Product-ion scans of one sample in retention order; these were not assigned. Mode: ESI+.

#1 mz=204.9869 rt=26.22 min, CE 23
88.9780,1151  204.9871,10000

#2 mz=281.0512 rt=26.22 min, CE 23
53.5568,8352  60.1224,10000
84.6408,9541  94.7363,9295
215.2705,8751  225.3419,8462

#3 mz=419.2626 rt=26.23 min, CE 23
53.0564,8833  53.4084,10000
55.5109,8647  60.1789,9180
67.0641,7983  77.9716,8535
79.6609,8940  86.7058,8018
91.5101,7939  166.5364,9561
173.3144,9043  262.4516,8286

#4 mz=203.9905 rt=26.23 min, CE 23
95.9352,2153  172.0884,2239
203.9910,10000

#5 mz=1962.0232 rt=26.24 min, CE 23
167.7269,7886  246.8628,9531
249.8592,7871  441.5272,7871
568.3446,8647  621.6502,9258
707.5699,8647  956.0104,8447
1058.2223,10000

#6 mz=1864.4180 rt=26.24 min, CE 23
158.6538,7905  423.9732,8433
967.5701,9165  1380.5804,8984
1816.5742,10000

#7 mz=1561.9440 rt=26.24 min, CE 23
174.5092,8232  184.5826,7700
190.0441,6938  190.0549,10000
204.2287,6875  215.3429,6914
386.8688,7642  530.8697,8423
1358.6852,9961

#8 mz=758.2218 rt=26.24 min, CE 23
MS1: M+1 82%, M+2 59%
149.0450,964  167.0558,819
221.0846,1523  225.0433,691
239.0951,1937  281.0510,2671
295.1052,711  299.0616,10000
341.0175,724  355.0697,5044
359.0283,4004  415.0370,4280
429.0882,6211  503.1066,5728

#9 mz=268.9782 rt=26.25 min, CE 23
79.8681,9600  81.0107,8423
132.9854,10000  179.0988,8716

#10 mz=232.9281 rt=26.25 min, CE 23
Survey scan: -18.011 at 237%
88.9782,9558  232.9284,10000

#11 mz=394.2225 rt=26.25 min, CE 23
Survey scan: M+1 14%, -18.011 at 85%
59.9844,6040  84.9399,4954
86.9125,5527  195.1293,5752
202.0655,10000  228.7997,6562
279.6939,6025

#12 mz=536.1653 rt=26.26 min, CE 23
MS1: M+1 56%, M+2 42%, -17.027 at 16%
94.8625,2169  281.0506,3354
299.0608,10000  328.8141,2228
349.7332,2316  358.3617,2313
415.0373,3640  476.9803,2031
500.5506,2103  503.1064,5552

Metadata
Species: Homo sapiens
Mass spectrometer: Thermo Orbitrap Exploris 240
Material: cultured fibroblast cells
Treatment: mock infection
Time: 72 hours post infection
Strain: HFF-hTERT fibroblasts
Run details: infection status: Uninfected
Data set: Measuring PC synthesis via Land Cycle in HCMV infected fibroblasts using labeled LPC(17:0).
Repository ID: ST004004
